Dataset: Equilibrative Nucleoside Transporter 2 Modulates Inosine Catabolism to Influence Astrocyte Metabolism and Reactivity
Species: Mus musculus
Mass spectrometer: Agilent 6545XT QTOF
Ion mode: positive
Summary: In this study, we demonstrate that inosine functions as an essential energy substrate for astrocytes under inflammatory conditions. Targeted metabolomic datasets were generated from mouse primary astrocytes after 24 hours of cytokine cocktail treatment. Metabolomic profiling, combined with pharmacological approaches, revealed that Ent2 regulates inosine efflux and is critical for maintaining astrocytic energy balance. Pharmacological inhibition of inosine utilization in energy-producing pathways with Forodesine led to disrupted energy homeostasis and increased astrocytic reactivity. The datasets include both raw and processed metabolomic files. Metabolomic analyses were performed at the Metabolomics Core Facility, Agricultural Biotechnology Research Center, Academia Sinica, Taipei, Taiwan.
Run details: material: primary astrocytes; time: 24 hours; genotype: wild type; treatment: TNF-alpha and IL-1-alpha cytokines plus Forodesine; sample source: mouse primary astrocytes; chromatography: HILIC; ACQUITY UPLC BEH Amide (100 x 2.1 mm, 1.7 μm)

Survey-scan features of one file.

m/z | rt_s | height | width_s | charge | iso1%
239.127 | 84 | 2.9e2 | 5 | - | -
247.115 | 85 | 3.6e2 | 4 | - | -
251.126 | 85 | 3.1e2 | 4 | - | -
86.060 | 85 | 1.3e3 | 37 | - | -
112.076 | 85 | 5.8e2 | 3 | - | -
155.117 | 86 | 1.2e3 | 6 | - | -
74.060 | 86 | 9.7e2 | 7 | - | -
225.132 | 86 | 7.3e2 | 12 | - | -
253.141 | 86 | 2.8e2 | 3 | - | -
113.071 | 86 | 5.4e2 | 13 | - | -
369.260 | 86 | 4.9e2 | 5 | - | -
74.096 | 86 | 4.0e2 | 10 | - | -
391.284 | 86 | 4.0e2 | 16 | - | -
102.011 | 86 | 3.5e2 | 4 | - | -
288.217 | 87 | 3.3e2 | 2 | - | -
113.115 | 87 | 3.1e2 | 4 | - | -
226.928 | 87 | 4.6e2 | 4 | - | -
277.162 | 87 | 4.0e2 | 6 | - | -
127.112 | 87 | 3.1e2 | 6 | - | -
404.087 | 88 | 1.0e3 | 5 | - | -
461.133 | 88 | 5.1e2 | 4 | - | -
289.012 | 88 | 3.8e2 | 2 | - | -
104.071 | 88 | 9.9e2 | 15 | - | -
200.094 | 88 | 7.4e2 | 25 | - | -
54.034 | 88 | 4.7e2 | 6 | - | -
269.197 | 88 | 4.6e2 | 6 | - | -
228.194 | 88 | 3.3e2 | 7 | - | -
98.071 | 88 | 2.6e2 | 5 | - | -
235.118 | 89 | 9.9e2 | 6 | - | -
371.264 | 89 | 5.4e2 | 5 | - | -
308.138 | 89 | 3.2e2 | 3 | - | -
128.070 | 89 | 1.3e3 | 9 | - | -
336.974 | 89 | 6.5e2 | 5 | - | -
212.165 | 89 | 6.4e2 | 4 | - | -
199.191 | 89 | 3.9e2 | 11 | - | -
449.357 | 89 | 2.8e2 | 4 | - | -
327.179 | 89 | 2.6e2 | 3 | - | -
111.044 | 90 | 7.9e2 | 8 | - | -
241.030 | 90 | 6.8e2 | 7 | - | -
263.012 | 90 | 6.7e2 | 7 | - | -
134.007 | 90 | 5.3e2 | 8 | - | -
306.976 | 90 | 3.9e2 | 7 | - | -
447.343 | 90 | 3.1e2 | 4 | - | -
265.031 | 90 | 4.0e2 | 4 | - | -
467.245 | 90 | 3.4e2 | 3 | - | -
134.081 | 91 | 6.5e2 | 7 | - | -
231.170 | 91 | 3.2e2 | 4 | - | -
165.999 | 91 | 2.9e2 | 4 | - | -
300.968 | 92 | 1.2e3 | 8 | - | -
150.112 | 92 | 1.1e3 | 11 | - | -
322.950 | 92 | 3.7e2 | 4 | - | -
421.328 | 92 | 5.0e2 | 22 | - | -
117.023 | 93 | 3.6e2 | 7 | - | -
129.023 | 93 | 5.6e2 | 7 | - | -
143.030 | 93 | 4.9e2 | 6 | - | -
79.054 | 93 | 3.4e2 | 3 | - | -
288.288 | 94 | 3.1e2 | 4 | - | -
75.092 | 95 | 3.5e2 | 5 | - | -
157.086 | 95 | 3.0e2 | 3 | - | -
213.032 | 95 | 1.2e3 | 8 | - | -
168.065 | 96 | 7.5e2 | 10 | - | -
84.045 | 97 | 1.2e3 | 12 | - | -
80.050 | 97 | 8.5e2 | 9 | - | -
130.086 | 98 | 6.0e2 | 19 | - | -
85.910 | 98 | 4.6e2 | 32 | - | -
160.901 | 98 | 8.5e2 | 20 | - | -
137.096 | 98 | 5.1e2 | 7 | - | -
82.065 | 99 | 1.4e3 | 10 | - | -
149.082 | 99 | 3.8e2 | 8 | - | -
98.060 | 99 | 3.5e2 | 9 | - | -
74.096 | 99 | 3.0e2 | 3 | - | -
144.085 | 99 | 9.4e2 | 10 | - | -
70.065 | 99 | 4.1e2 | 12 | - | -
99.055 | 100 | 4.1e2 | 9 | - | -
198.196 | 100 | 4.1e2 | 16 | - | -
262.981 | 101 | 3.0e2 | 9 | - | -
179.106 | 101 | 2.7e2 | 6 | - | -
105.954 | 103 | 5.1e2 | 12 | - | -
113.115 | 103 | 3.9e2 | 14 | - | -
141.091 | 103 | 3.9e2 | 17 | - | -
181.123 | 103 | 3.6e2 | 19 | - | -
228.194 | 103 | 2.9e2 | 3 | - | -
200.037 | 103 | 9.4e2 | 9 | - | -
110.059 | 103 | 3.8e2 | 12 | - | -
185.119 | 103 | 3.1e2 | 5 | - | -
123.117 | 104 | 3.5e2 | 5 | - | -
85.028 | 104 | 2.9e2 | 3 | - | -
95.060 | 104 | 2.8e2 | 3 | - | -
117.110 | 104 | 4.4e2 | 12 | - | -
103.955 | 105 | 1.2e3 | 14 | - | -
96.080 | 105 | 3.7e2 | 13 | - | -
85.065 | 105 | 3.7e2 | 10 | - | -
241.002 | 106 | 3.3e2 | 10 | - | -
223.976 | 106 | 5.8e2 | 15 | - | -
195.122 | 106 | 3.9e2 | 16 | - | -
227.126 | 106 | 3.7e2 | 8 | - | -
262.981 | 106 | 3.4e2 | 3 | - | -
157.086 | 107 | 3.4e2 | 11 | - | -
132.102 | 107 | 3.2e2 | 2 | - | -
86.071 | 108 | 5.7e2 | 10 | - | -
288.288 | 108 | 3.0e2 | 3 | - | -
196.082 | 108 | 1.2e3 | 10 | - | -
228.225 | 108 | 8.6e2 | 19 | - | -
317.200 | 108 | 5.1e2 | 2 | - | -
79.054 | 108 | 3.8e2 | 13 | - | -
112.076 | 108 | 2.9e2 | 8 | - | -
152.070 | 109 | 7.7e2 | 10 | - | -
110.096 | 109 | 5.1e2 | 32 | - | -
157.169 | 109 | 4.8e2 | 34 | - | -
155.070 | 109 | 5.0e2 | 12 | - | -
153.091 | 109 | 4.8e2 | 18 | - | -
198.196 | 109 | 4.7e2 | 6 | - | -
211.134 | 109 | 3.9e2 | 17 | - | -
251.981 | 109 | 3.7e2 | 12 | - | -
139.094 | 109 | 3.0e2 | 5 | - | -
122.081 | 110 | 1.0e3 | 18 | - | -
169.086 | 110 | 5.5e2 | 19 | - | -
85.910 | 110 | 3.8e2 | 10 | - | -
75.092 | 110 | 3.0e2 | 3 | - | -
193.120 | 110 | 2.4e2 | 2 | - | -
339.141 | 111 | 4.4e2 | 5 | - | -
70.066 | 111 | 4.1e2 | 8 | - | -
74.096 | 111 | 3.2e2 | 11 | - | -
123.116 | 111 | 3.8e2 | 5 | - | -
330.056 | 111 | 3.2e2 | 4 | - | -
247.074 | 112 | 4.5e2 | 11 | - | -
427.377 | 112 | 4.5e2 | 17 | - | -
175.001 | 112 | 4.3e2 | 3 | - | -
83.050 | 112 | 3.7e2 | 4 | - | -
210.133 | 112 | 3.0e2 | 7 | - | -
103.086 | 112 | 1.2e3 | 7 | - | -
213.068 | 112 | 1.1e3 | 4 | - | -
253.061 | 112 | 6.0e2 | 2 | - | -
196.144 | 112 | 5.3e2 | 5 | - | -
152.022 | 112 | 4.5e2 | 4 | - | -
195.138 | 112 | 4.3e2 | 18 | - | -
111.044 | 112 | 4.1e2 | 6 | - | -
290.123 | 112 | 3.7e2 | 3 | - | -
83.085 | 112 | 3.6e2 | 6 | - | -
118.122 | 112 | 3.5e2 | 4 | - | -
189.072 | 112 | 3.4e2 | 2 | - | -
376.183 | 113 | 9.1e2 | 5 | - | -
112.895 | 113 | 8.1e2 | 3 | - | -
272.185 | 113 | 7.4e2 | 6 | - | -
80.948 | 113 | 7.3e2 | 3 | - | -
399.346 | 113 | 6.5e2 | 6 | - | -
96.922 | 113 | 6.3e2 | 3 | - | -
352.044 | 113 | 5.7e2 | 3 | - | -
120.019 | 113 | 5.4e2 | 3 | - | -
158.028 | 113 | 3.9e2 | 10 | - | -
228.194 | 113 | 3.5e2 | 7 | - | -
201.087 | 113 | 1.3e3 | 4 | - | -
246.170 | 113 | 1.2e3 | 5 | - | -
181.999 | 113 | 7.5e2 | 3 | - | -
183.996 | 113 | 6.6e2 | 3 | - | -
129.102 | 113 | 5.2e2 | 4 | - | -
343.005 | 113 | 4.6e2 | 2 | - | -
391.284 | 113 | 4.4e2 | 17 | - | -
185.165 | 113 | 4.1e2 | 4 | - | -
142.122 | 113 | 3.8e2 | 10 | - | -
55.054 | 113 | 3.6e2 | 20 | - | -
149.024 | 114 | 1.3e3 | 2 | - | -
141.010 | 114 | 9.3e2 | 2 | - | -
118.066 | 114 | 7.5e2 | 2 | - | -
165.009 | 114 | 6.3e2 | 2 | - | -
239.015 | 114 | 5.9e2 | 8 | - | -
78.985 | 114 | 5.8e2 | 3 | - | -
244.011 | 114 | 5.8e2 | 5 | - | -
225.035 | 114 | 4.7e2 | 3 | - | -
155.107 | 114 | 3.8e2 | 3 | - | -
446.052 | 114 | 1.2e3 | 5 | - | -
444.055 | 114 | 1.0e3 | 5 | - | -
713.065 | 114 | 1.0e3 | 4 | - | -
711.067 | 114 | 9.4e2 | 4 | - | -
715.061 | 114 | 9.1e2 | 4 | - | -
499.055 | 114 | 6.9e2 | 4 | - | -
183.021 | 114 | 5.1e2 | 2 | - | -
717.058 | 114 | 4.8e2 | 2 | - | -
709.071 | 114 | 3.8e2 | 3 | - | -
442.059 | 114 | 3.6e2 | 4 | - | -
393.050 | 115 | 9.8e2 | 7 | - | -
448.049 | 115 | 6.6e2 | 5 | - | -
497.059 | 115 | 6.0e2 | 5 | - | -
501.052 | 115 | 4.7e2 | 5 | - | -
395.047 | 115 | 4.0e2 | 5 | - | -
552.058 | 115 | 3.3e2 | 6 | - | -
391.053 | 116 | 9.8e2 | 6 | - | -
389.055 | 116 | 3.5e2 | 6 | - | -
553.056 | 117 | 4.1e2 | 5 | - | -
339.048 | 117 | 3.1e2 | 5 | - | -
1194.084 | 118 | 5.4e2 | 13 | - | -
1192.088 | 118 | 4.9e2 | 12 | - | -
1190.092 | 121 | 2.9e2 | 8 | - | -
107.087 | 122 | 1.0e3 | 16 | - | -
143.063 | 122 | 8.7e2 | 14 | - | -
141.067 | 123 | 1.3e3 | 15 | - | -
1196.081 | 124 | 4.6e2 | 12 | - | -
73.034 | 124 | 4.3e2 | 13 | - | -
247.072 | 124 | 3.7e2 | 5 | - | -
90.061 | 124 | 9.9e2 | 12 | - | -
